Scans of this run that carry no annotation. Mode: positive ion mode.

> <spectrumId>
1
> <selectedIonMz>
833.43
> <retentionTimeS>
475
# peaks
514.237 = 88
531.274 = 101
703.961 = 73
751.205 = 95
802.419 = 490
815.415 = 221
816.430 = 1515
817.423 = 322
831.447 = 444
833.432 = 10000

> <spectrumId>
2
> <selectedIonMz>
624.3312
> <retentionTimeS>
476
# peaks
60.082 = 541
70.066 = 494
86.097 = 428
89.060 = 621
92.107 = 284
185.098 = 4753
186.105 = 574
229.088 = 10000
230.093 = 1555
524.279 = 397

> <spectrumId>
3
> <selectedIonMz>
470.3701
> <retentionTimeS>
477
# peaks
70.066 = 409
86.097 = 345
89.060 = 418
209.165 = 306
435.332 = 2881
436.335 = 889
453.343 = 10000
454.346 = 3147

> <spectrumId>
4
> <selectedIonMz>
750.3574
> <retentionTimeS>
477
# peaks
70.066 = 1010
86.097 = 371
267.123 = 1057
295.119 = 712
714.332 = 720
715.329 = 792
732.216 = 348
732.345 = 10000
733.349 = 4475
750.347 = 923

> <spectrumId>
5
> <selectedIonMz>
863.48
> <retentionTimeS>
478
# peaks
492.743 = 179
544.057 = 196
592.454 = 197
649.061 = 210
831.445 = 3821
832.441 = 2693
833.423 = 237
845.459 = 2153
846.436 = 2205
863.470 = 10000

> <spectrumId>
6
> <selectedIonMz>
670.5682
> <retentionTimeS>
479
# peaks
185.098 = 9834
186.105 = 4050
212.007 = 8442
214.005 = 7505
328.184 = 10000
560.202 = 2388
575.540 = 2568
580.212 = 2179
580.544 = 4417
580.879 = 4431

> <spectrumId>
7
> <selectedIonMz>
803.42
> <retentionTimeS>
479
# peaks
120.080 = 235
181.101 = 203
209.096 = 768
214.004 = 243
226.122 = 320
406.207 = 209
516.252 = 202
698.223 = 203
775.402 = 203
803.414 = 10000

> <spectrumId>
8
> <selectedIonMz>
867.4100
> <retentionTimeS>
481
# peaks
841.389 = 4902
841.891 = 6426
848.408 = 4851
849.403 = 4939
850.394 = 9873
850.892 = 7251
851.394 = 7075
857.402 = 6533
857.899 = 10000
867.416 = 7676

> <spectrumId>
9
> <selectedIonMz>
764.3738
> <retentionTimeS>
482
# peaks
70.066 = 996
190.086 = 366
269.160 = 1162
365.192 = 529
697.311 = 457
714.333 = 1042
715.325 = 1091
732.345 = 10000
733.347 = 4368
764.371 = 6006

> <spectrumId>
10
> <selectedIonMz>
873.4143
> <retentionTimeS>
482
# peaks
848.394 = 9668
848.895 = 9219
849.396 = 6372
857.399 = 3130
857.901 = 3384
858.403 = 2512
864.408 = 9619
864.909 = 10000
865.410 = 6235
873.413 = 3867

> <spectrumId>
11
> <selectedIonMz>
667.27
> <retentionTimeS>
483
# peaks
100.112 = 1978
185.098 = 10000
186.102 = 955
407.052 = 961
409.049 = 1168
556.731 = 4438
557.232 = 3821
557.729 = 7549
558.230 = 5518
558.731 = 1897

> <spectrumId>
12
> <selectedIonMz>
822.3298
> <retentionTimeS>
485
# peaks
70.066 = 537
72.081 = 252
86.097 = 377
613.237 = 1688
614.233 = 515
736.316 = 1287
754.327 = 10000
755.330 = 4316
756.883 = 320
803.412 = 526

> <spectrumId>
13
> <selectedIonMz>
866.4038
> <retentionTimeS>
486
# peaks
833.452 = 10000
841.385 = 5543
841.888 = 5836
847.442 = 5083
848.423 = 6086
849.401 = 4374
857.400 = 7861
857.898 = 7682
858.399 = 4937
864.474 = 9920

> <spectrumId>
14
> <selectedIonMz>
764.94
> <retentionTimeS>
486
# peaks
269.159 = 327
687.327 = 306
697.303 = 332
714.330 = 798
715.325 = 761
716.328 = 362
732.345 = 10000
733.347 = 5356
734.352 = 751
746.356 = 273

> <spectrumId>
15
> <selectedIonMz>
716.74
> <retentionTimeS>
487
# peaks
110.071 = 407
129.070 = 1256
131.086 = 484
133.086 = 683
184.112 = 4041
209.096 = 1718
226.122 = 10000
227.125 = 2076
575.505 = 1364
576.510 = 695

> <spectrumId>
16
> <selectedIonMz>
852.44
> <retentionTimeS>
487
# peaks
802.410 = 586
818.433 = 3845
819.435 = 10000
820.438 = 2775
832.447 = 754
833.431 = 7053
834.432 = 4377
835.432 = 1357
841.891 = 544
850.460 = 8754

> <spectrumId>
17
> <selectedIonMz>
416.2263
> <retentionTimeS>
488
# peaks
70.066 = 10000
256.177 = 1735
297.155 = 1034
353.193 = 4512
354.195 = 949
394.208 = 5151
395.211 = 1113
402.229 = 3286
402.730 = 1843
410.250 = 2329

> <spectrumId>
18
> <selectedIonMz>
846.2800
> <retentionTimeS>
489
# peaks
120.081 = 3340
135.044 = 10000
136.047 = 984
165.102 = 741
207.113 = 224
212.007 = 273
214.004 = 303

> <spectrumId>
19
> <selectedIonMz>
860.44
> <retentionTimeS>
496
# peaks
841.384 = 1973
841.893 = 1633
842.386 = 1594
842.888 = 1123
843.403 = 1414
850.390 = 2229
850.888 = 1772
851.398 = 909
851.896 = 748
860.435 = 10000

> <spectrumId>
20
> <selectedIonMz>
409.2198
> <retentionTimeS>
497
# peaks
70.066 = 10000
242.161 = 1030
270.156 = 792
297.155 = 912
339.177 = 2874
353.193 = 904
394.208 = 3618
395.220 = 3169
395.723 = 1361
396.232 = 1686

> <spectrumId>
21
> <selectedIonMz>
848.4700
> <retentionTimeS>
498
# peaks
434.239 = 272
530.269 = 244
548.281 = 332
814.420 = 271
816.432 = 586
817.435 = 577
831.445 = 10000
848.460 = 2234

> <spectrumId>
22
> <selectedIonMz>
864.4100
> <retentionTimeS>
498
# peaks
243.169 = 1013
735.387 = 1151
831.446 = 10000
832.448 = 5754
833.441 = 2664
845.455 = 876
847.443 = 2387
848.395 = 2515
848.896 = 3016
849.395 = 2006

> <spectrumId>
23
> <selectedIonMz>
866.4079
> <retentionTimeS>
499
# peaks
833.444 = 4080
841.384 = 4786
841.886 = 5732
848.419 = 10000
848.894 = 4997
849.412 = 6696
849.895 = 3752
857.398 = 5858
857.902 = 8541
858.402 = 5680

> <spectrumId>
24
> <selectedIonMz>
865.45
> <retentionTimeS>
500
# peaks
832.448 = 10000
833.442 = 6337
841.387 = 2369
847.442 = 2721
848.411 = 7201
848.895 = 4274
849.396 = 2191
857.399 = 3516
857.898 = 2315
863.472 = 4439

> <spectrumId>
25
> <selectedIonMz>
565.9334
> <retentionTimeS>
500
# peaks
133.086 = 2617
147.044 = 955
256.176 = 1100
353.191 = 1742
530.271 = 10000
531.271 = 1489
535.288 = 1467
548.285 = 2529
549.281 = 889
556.935 = 1384

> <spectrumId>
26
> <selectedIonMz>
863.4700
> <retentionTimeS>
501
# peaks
243.170 = 307
434.239 = 225
548.282 = 167
814.422 = 240
831.446 = 3904
832.448 = 1803
845.460 = 179
848.392 = 374
848.895 = 231
863.472 = 10000

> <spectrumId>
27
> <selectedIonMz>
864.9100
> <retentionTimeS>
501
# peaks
243.170 = 1164
831.446 = 10000
832.449 = 8550
833.446 = 3390
847.441 = 1233
848.396 = 1923
848.893 = 1428
849.394 = 1129
857.401 = 872
864.912 = 1088

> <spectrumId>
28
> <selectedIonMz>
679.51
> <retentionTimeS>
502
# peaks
117.055 = 267
120.081 = 353
129.102 = 347
131.070 = 478
133.086 = 10000
177.112 = 2839
197.021 = 249
205.107 = 1951
389.674 = 253
679.508 = 1219

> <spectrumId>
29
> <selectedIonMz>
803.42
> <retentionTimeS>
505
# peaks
116.071 = 213
120.081 = 172
207.113 = 155
209.095 = 184
420.222 = 222
534.267 = 209
626.006 = 195
735.561 = 185
786.391 = 325
803.416 = 10000

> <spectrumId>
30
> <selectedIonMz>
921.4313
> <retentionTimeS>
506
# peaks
79.939 = 513
86.097 = 1321
92.106 = 1169
155.894 = 551
180.078 = 753
200.779 = 556
417.444 = 720
532.457 = 696
853.430 = 10000
854.432 = 3284

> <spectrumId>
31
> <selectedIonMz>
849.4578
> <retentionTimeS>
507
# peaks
70.066 = 1329
209.096 = 1129
243.170 = 901
434.241 = 1876
530.267 = 1825
548.285 = 1024
816.435 = 965
831.445 = 10000
832.449 = 4407
849.456 = 6499

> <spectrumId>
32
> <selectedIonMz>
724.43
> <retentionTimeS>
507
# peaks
117.055 = 1362
131.070 = 916
133.086 = 10000
161.081 = 285
167.093 = 349
177.112 = 2954
185.098 = 1048
205.107 = 2006
221.138 = 322
246.187 = 290

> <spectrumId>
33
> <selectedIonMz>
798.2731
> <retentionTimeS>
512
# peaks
120.081 = 2671
181.101 = 2168
209.096 = 10000
217.097 = 1758
328.169 = 1604
373.191 = 5322
374.195 = 1711
402.162 = 1658
575.260 = 2284
717.333 = 3069

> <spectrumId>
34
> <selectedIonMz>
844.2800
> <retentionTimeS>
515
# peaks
207.113 = 1412
209.096 = 2988
811.259 = 3337
812.251 = 10000
813.251 = 4507
828.427 = 917
834.383 = 2539
834.885 = 2729
835.386 = 1270
844.280 = 9312

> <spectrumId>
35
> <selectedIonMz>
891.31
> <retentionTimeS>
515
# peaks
161.092 = 812
165.070 = 857
165.102 = 1553
166.077 = 1118
181.101 = 2310
189.087 = 1016
209.096 = 10000
210.099 = 990
226.122 = 1757
318.144 = 1931

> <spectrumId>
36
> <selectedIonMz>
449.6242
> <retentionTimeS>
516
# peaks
102.068 = 2556
124.081 = 1549
131.070 = 396
133.086 = 10000
146.093 = 1108
155.099 = 1483
177.112 = 4004
199.126 = 363
221.138 = 976
389.849 = 521

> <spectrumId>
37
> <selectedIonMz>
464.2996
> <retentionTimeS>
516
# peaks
102.068 = 2297
124.081 = 1390
131.071 = 753
133.086 = 10000
146.094 = 1218
155.099 = 1282
177.112 = 4607
199.126 = 1142
221.138 = 1461
283.175 = 856

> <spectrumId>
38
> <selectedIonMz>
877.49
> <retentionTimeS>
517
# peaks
209.096 = 636
257.185 = 307
770.424 = 122
815.420 = 132
828.429 = 247
839.413 = 148
840.414 = 298
845.462 = 3975
846.465 = 1823
877.488 = 10000

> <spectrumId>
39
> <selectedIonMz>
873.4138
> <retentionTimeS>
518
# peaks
848.395 = 8301
848.895 = 9077
849.396 = 6313
849.902 = 1455
857.395 = 2042
857.901 = 2412
864.408 = 8286
864.907 = 10000
865.408 = 6460
873.409 = 2959

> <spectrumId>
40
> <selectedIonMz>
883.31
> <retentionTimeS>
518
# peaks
161.092 = 839
165.070 = 868
165.102 = 1648
166.078 = 1421
181.101 = 2532
189.086 = 1096
209.096 = 10000
210.100 = 1387
226.122 = 1776
318.144 = 2040

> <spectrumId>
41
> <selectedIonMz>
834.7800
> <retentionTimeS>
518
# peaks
120.081 = 566
181.101 = 746
207.113 = 2818
209.096 = 2816
210.099 = 474
226.122 = 669
800.406 = 461
816.431 = 1812
817.430 = 10000
818.432 = 1083

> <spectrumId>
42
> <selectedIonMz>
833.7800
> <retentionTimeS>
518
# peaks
120.081 = 1629
181.101 = 2405
207.113 = 9569
209.096 = 10000
226.122 = 2483
514.241 = 1528
532.255 = 1300
815.418 = 2244
816.433 = 7499
817.428 = 9666

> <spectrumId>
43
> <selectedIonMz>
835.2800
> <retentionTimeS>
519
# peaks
181.101 = 474
207.113 = 1707
209.096 = 1561
212.106 = 322
226.122 = 395
800.404 = 427
816.433 = 1414
817.430 = 10000
818.431 = 4271
833.430 = 3831

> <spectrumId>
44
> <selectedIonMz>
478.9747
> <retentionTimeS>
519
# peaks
102.068 = 2059
124.081 = 1836
133.086 = 10000
134.089 = 696
146.094 = 1207
155.099 = 1396
164.104 = 673
177.112 = 5405
199.125 = 1042
221.138 = 1453

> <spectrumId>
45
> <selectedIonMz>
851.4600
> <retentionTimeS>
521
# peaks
207.113 = 1466
209.096 = 1553
831.449 = 1315
832.449 = 10000
833.440 = 6733
834.437 = 2091
841.388 = 830
841.886 = 1007
849.458 = 1181
851.449 = 5469

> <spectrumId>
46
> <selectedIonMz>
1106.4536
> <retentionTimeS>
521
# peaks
186.106 = 407
454.410 = 350
761.069 = 401
872.304 = 464
929.361 = 1295
930.369 = 2374
931.367 = 10000
932.368 = 4563
1062.458 = 1566
1063.459 = 487

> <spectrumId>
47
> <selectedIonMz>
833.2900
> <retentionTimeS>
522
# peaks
120.081 = 1203
166.077 = 1080
181.101 = 3033
207.112 = 7582
209.096 = 10000
210.099 = 1893
226.122 = 2422
235.107 = 1200
816.427 = 2424
831.445 = 8513

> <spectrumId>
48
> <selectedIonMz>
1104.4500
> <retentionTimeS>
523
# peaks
870.299 = 764
871.304 = 298
903.391 = 399
904.399 = 267
929.368 = 10000
930.371 = 4905
931.371 = 389
1001.398 = 363
1060.463 = 3896
1061.468 = 2393

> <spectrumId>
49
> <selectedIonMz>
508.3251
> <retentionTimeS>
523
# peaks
124.080 = 1254
133.086 = 10000
134.089 = 403
146.093 = 1044
155.098 = 783
177.112 = 4099
199.125 = 948
221.138 = 1379
239.149 = 424
283.175 = 753

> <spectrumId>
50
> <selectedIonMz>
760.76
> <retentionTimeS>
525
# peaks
120.081 = 1978
162.091 = 734
166.077 = 1179
181.101 = 2754
207.113 = 8452
208.116 = 1083
209.096 = 10000
210.099 = 1549
226.122 = 1920
235.107 = 1122

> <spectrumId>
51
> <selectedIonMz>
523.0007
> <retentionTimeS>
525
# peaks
124.081 = 554
131.070 = 586
133.086 = 10000
146.093 = 509
155.099 = 1281
177.112 = 4663
199.125 = 1085
221.138 = 2610
283.175 = 576
479.341 = 686

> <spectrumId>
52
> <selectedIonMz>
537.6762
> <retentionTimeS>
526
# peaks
124.080 = 1035
131.070 = 589
133.086 = 10000
134.089 = 455
146.093 = 1146
155.099 = 1328
177.112 = 6240
199.125 = 1880
221.138 = 1753
283.174 = 512

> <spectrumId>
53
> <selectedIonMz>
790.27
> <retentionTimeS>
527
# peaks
120.081 = 2786
181.101 = 2333
209.096 = 10000
210.099 = 1511
217.097 = 1737
226.122 = 1742
328.169 = 1327
331.180 = 1013
373.190 = 4902
374.192 = 1256

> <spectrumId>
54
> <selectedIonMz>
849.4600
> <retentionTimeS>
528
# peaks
434.240 = 339
530.270 = 277
548.279 = 240
814.422 = 327
831.446 = 10000
832.448 = 4827
841.386 = 529
841.891 = 202
849.457 = 8994

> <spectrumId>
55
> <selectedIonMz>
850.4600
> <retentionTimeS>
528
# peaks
434.240 = 443
814.424 = 372
831.445 = 10000
832.448 = 6562
833.446 = 2288
841.386 = 620
841.887 = 748
842.386 = 367
848.902 = 526
850.461 = 5195

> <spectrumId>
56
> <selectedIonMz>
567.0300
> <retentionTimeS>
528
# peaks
124.081 = 1382
131.070 = 558
133.086 = 10000
134.089 = 489
146.093 = 966
155.099 = 1107
164.104 = 524
177.112 = 5625
199.125 = 1713
221.138 = 2225

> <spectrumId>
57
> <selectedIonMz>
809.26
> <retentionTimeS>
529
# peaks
120.081 = 2568
181.100 = 2155
209.096 = 10000
210.100 = 1461
217.097 = 2146
226.122 = 2285
328.168 = 1149
331.180 = 1283
373.190 = 5571
374.194 = 1624

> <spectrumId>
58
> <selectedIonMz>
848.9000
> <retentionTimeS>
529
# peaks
434.238 = 290
530.272 = 294
548.281 = 207
814.420 = 301
831.446 = 10000
832.449 = 1646
841.381 = 216
848.898 = 1245

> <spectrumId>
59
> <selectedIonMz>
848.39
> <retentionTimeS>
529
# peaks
530.268 = 212
548.283 = 252
814.418 = 249
831.445 = 10000
848.396 = 1423

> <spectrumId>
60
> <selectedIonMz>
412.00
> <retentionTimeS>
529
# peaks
100.112 = 1249
159.160 = 10000
160.164 = 2122
301.140 = 234
394.973 = 207
411.997 = 3042

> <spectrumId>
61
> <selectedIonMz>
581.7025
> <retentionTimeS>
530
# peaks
133.086 = 10000
155.099 = 1451
167.085 = 2764
177.112 = 5605
199.125 = 2083
207.113 = 2413
209.096 = 2325
221.138 = 2002
314.138 = 3513
331.165 = 4116

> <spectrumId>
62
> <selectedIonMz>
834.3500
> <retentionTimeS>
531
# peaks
166.078 = 875
181.101 = 1276
184.112 = 801
209.096 = 5288
210.099 = 784
435.242 = 567
531.277 = 560
816.434 = 3579
817.431 = 10000
832.448 = 6083

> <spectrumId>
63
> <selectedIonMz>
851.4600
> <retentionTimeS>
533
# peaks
224.106 = 563
831.448 = 1442
832.449 = 10000
833.451 = 4062
834.453 = 916
841.388 = 839
841.893 = 1026
842.385 = 912
849.456 = 851
851.463 = 3342

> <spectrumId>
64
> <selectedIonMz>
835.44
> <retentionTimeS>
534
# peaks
201.098 = 220
209.096 = 1047
434.241 = 228
548.286 = 329
816.433 = 2771
817.431 = 10000
818.431 = 3979
833.451 = 1301
835.444 = 9136

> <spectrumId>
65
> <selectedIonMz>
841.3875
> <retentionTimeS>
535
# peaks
175.119 = 317
201.098 = 1866
209.096 = 416
642.393 = 546
706.813 = 192
801.400 = 184
832.879 = 591
833.377 = 399
833.865 = 304
841.387 = 10000

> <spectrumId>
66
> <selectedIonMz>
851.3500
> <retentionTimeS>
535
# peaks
224.106 = 492
831.446 = 3459
832.449 = 10000
833.451 = 3379
834.456 = 806
841.386 = 1263
841.884 = 1028
842.388 = 905
842.898 = 388
849.457 = 2122

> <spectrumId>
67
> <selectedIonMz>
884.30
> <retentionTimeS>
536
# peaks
165.069 = 723
166.077 = 1095
167.085 = 703
181.101 = 2971
194.073 = 624
209.096 = 10000
210.100 = 1455
212.107 = 3499
224.107 = 366
226.122 = 3413

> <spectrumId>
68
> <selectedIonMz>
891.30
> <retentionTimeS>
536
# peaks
181.101 = 3347
197.097 = 1914
209.096 = 10000
214.004 = 1942
225.090 = 3486
226.122 = 3057
240.101 = 3013
853.428 = 4871
854.435 = 6064
855.435 = 1964

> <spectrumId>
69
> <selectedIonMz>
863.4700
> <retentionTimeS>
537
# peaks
181.102 = 288
209.096 = 1713
669.238 = 323
831.447 = 1630
832.448 = 1172
845.460 = 5938
846.464 = 2305
848.398 = 1755
855.407 = 712
863.472 = 10000

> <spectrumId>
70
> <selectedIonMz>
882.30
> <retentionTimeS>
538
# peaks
136.076 = 512
165.070 = 1055
166.077 = 1816
181.101 = 3269
182.104 = 558
194.072 = 620
209.096 = 10000
210.099 = 1282
225.090 = 473
226.122 = 1824

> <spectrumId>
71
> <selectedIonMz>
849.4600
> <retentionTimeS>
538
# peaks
434.239 = 289
530.272 = 263
548.281 = 291
814.424 = 313
815.420 = 206
831.445 = 10000
832.448 = 4426
849.458 = 8096

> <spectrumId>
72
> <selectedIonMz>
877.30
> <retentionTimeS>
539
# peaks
165.070 = 812
166.078 = 1050
181.101 = 2617
194.073 = 674
209.096 = 10000
210.099 = 1611
226.122 = 3093
227.125 = 449
815.416 = 511
837.396 = 562

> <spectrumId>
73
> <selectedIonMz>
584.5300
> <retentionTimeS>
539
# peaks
165.070 = 1453
165.102 = 660
166.077 = 2389
181.101 = 4382
182.104 = 727
191.085 = 635
194.072 = 1355
209.096 = 10000
210.099 = 1495
214.005 = 606

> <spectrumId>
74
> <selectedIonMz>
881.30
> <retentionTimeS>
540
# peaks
165.070 = 1187
166.078 = 1383
181.101 = 2905
182.105 = 294
191.085 = 318
194.073 = 710
209.096 = 10000
210.099 = 872
226.122 = 2064
801.278 = 281

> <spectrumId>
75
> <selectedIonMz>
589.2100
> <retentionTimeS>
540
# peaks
165.070 = 1521
166.077 = 2517
181.101 = 4451
182.104 = 697
191.085 = 726
194.072 = 1138
209.096 = 10000
210.099 = 1757
212.007 = 1372
214.005 = 1598

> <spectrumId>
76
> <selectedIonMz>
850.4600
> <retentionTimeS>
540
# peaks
434.239 = 442
530.272 = 328
548.282 = 333
814.422 = 342
815.419 = 299
831.446 = 10000
832.449 = 6440
833.451 = 1842
848.897 = 2087
850.462 = 5283

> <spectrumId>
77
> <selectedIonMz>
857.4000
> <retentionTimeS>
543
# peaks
706.814 = 733
815.413 = 314
825.880 = 283
839.884 = 883
840.392 = 828
848.394 = 10000
848.895 = 9707
849.394 = 6089
849.895 = 1674
857.400 = 2465

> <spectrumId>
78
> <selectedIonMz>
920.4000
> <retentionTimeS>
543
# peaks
175.119 = 2058
201.098 = 10000
202.102 = 622
209.096 = 893
720.306 = 1755
721.311 = 662
732.717 = 481
742.229 = 562
813.271 = 538
920.398 = 3594

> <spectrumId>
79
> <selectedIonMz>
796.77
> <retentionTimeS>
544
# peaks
120.081 = 664
165.070 = 544
166.077 = 853
181.101 = 2189
182.104 = 433
194.072 = 521
209.096 = 10000
210.099 = 1542
226.122 = 1146
236.066 = 401

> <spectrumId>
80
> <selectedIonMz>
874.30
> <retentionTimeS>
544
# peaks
165.070 = 1130
166.078 = 1624
181.101 = 3418
191.085 = 458
209.096 = 10000
210.100 = 1515
226.123 = 1393
792.444 = 413
816.411 = 463
838.414 = 444

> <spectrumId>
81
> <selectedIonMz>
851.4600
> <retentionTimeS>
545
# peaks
209.096 = 282
815.425 = 405
831.448 = 1625
832.449 = 10000
833.451 = 3484
834.462 = 567
849.459 = 964
849.898 = 1345
851.463 = 3330

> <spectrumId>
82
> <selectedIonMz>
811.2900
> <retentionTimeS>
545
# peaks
120.081 = 1898
165.070 = 823
166.078 = 1114
181.101 = 2649
182.105 = 564
209.096 = 10000
210.099 = 1888
212.006 = 642
214.004 = 834
226.122 = 2520

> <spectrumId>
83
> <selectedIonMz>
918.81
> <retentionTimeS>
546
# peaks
175.119 = 1472
201.098 = 10000
720.307 = 2622
732.222 = 1604
732.715 = 1533
740.219 = 1932
741.225 = 3103
741.726 = 2178
821.268 = 1860
854.431 = 1735

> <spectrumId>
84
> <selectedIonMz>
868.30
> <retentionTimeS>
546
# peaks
165.070 = 1562
166.077 = 1802
181.101 = 3450
182.105 = 726
184.112 = 1588
194.073 = 815
199.075 = 1212
209.096 = 10000
210.099 = 2507
226.122 = 1002

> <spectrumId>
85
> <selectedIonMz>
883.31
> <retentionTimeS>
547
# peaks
165.070 = 1199
166.078 = 1422
181.101 = 3125
182.105 = 601
184.112 = 1278
194.072 = 761
209.096 = 10000
210.099 = 1486
214.004 = 646
226.122 = 2257

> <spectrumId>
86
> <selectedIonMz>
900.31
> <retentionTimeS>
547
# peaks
209.096 = 1222
212.006 = 1059
214.005 = 1180
787.745 = 1116
789.233 = 1025
793.229 = 1837
802.242 = 5688
802.736 = 2067
811.247 = 10000
811.748 = 5112

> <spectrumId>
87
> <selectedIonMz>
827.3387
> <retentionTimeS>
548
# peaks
120.081 = 857
165.070 = 1071
166.077 = 1578
181.101 = 3438
182.104 = 536
191.086 = 426
194.072 = 752
209.096 = 10000
210.099 = 1682
226.122 = 1062

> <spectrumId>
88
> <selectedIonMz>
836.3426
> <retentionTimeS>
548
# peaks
120.081 = 944
165.070 = 1086
166.077 = 1868
181.101 = 3340
194.072 = 820
209.096 = 10000
210.099 = 1389
212.107 = 1107
226.122 = 1606
834.450 = 766

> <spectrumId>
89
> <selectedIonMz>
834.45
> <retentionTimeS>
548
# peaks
181.102 = 812
209.096 = 2557
226.122 = 505
435.241 = 534
531.274 = 517
550.288 = 530
816.434 = 3791
817.438 = 1385
832.448 = 4266
834.451 = 10000

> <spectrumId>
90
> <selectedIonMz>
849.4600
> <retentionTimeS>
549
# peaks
209.096 = 484
434.239 = 394
530.269 = 267
548.283 = 253
814.424 = 249
831.445 = 10000
832.448 = 4714
849.457 = 8726

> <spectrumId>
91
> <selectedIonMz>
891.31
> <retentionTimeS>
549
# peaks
169.101 = 1497
181.101 = 3035
197.096 = 2131
209.096 = 10000
212.007 = 3127
214.005 = 2812
224.107 = 4443
225.091 = 4565
226.122 = 1875
242.117 = 3530

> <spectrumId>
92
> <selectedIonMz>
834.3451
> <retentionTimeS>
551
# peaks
120.081 = 563
165.070 = 1100
166.077 = 1680
181.101 = 3459
182.104 = 453
191.085 = 475
194.072 = 848
209.096 = 10000
210.099 = 1565
226.122 = 974

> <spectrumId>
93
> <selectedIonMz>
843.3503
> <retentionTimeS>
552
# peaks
120.081 = 559
165.070 = 1061
166.077 = 1750
181.101 = 3313
182.104 = 564
191.085 = 429
194.072 = 791
209.096 = 10000
210.099 = 1738
226.122 = 1422

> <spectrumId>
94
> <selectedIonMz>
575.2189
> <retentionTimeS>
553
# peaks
120.081 = 4707
166.078 = 1427
181.101 = 3975
209.096 = 10000
210.099 = 1768
226.122 = 1577

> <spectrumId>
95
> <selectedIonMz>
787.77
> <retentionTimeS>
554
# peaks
120.081 = 2622
165.070 = 999
166.077 = 1293
181.101 = 3220
182.105 = 572
194.073 = 623
209.096 = 10000
210.099 = 1562
226.123 = 1240
627.243 = 322

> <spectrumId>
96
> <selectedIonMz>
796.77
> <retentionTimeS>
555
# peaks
120.081 = 2583
165.070 = 820
166.077 = 1255
181.101 = 2935
182.104 = 432
194.072 = 608
209.096 = 10000
210.099 = 1653
226.122 = 1377
690.273 = 425

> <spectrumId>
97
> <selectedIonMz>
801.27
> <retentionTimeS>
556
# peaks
120.081 = 4646
165.069 = 815
166.077 = 773
181.101 = 3020
209.096 = 10000
210.099 = 1750
225.091 = 870
226.122 = 983
446.031 = 411
608.922 = 522

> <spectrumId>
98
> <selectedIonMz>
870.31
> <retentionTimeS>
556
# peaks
120.081 = 656
165.070 = 1097
166.078 = 1471
181.101 = 2817
182.105 = 1290
194.072 = 410
209.096 = 10000
210.099 = 3423
211.103 = 438
226.122 = 1061

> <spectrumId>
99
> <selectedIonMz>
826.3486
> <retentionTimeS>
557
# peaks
120.081 = 761
165.069 = 992
166.077 = 1619
181.101 = 3125
182.104 = 470
191.085 = 508
194.072 = 869
209.096 = 10000
210.099 = 1812
226.122 = 1340

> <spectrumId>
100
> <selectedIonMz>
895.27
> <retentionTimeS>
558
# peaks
209.096 = 10000
795.739 = 4287
796.232 = 6523
804.247 = 6245
804.746 = 7534
805.243 = 9922
805.742 = 9277
806.246 = 5312
814.239 = 7314
814.747 = 5396

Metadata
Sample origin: Theonella swinhoei
MS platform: Q Exactive
Preparation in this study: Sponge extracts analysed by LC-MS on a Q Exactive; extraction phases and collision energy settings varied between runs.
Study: Theonella swinhoei (white chemotype)
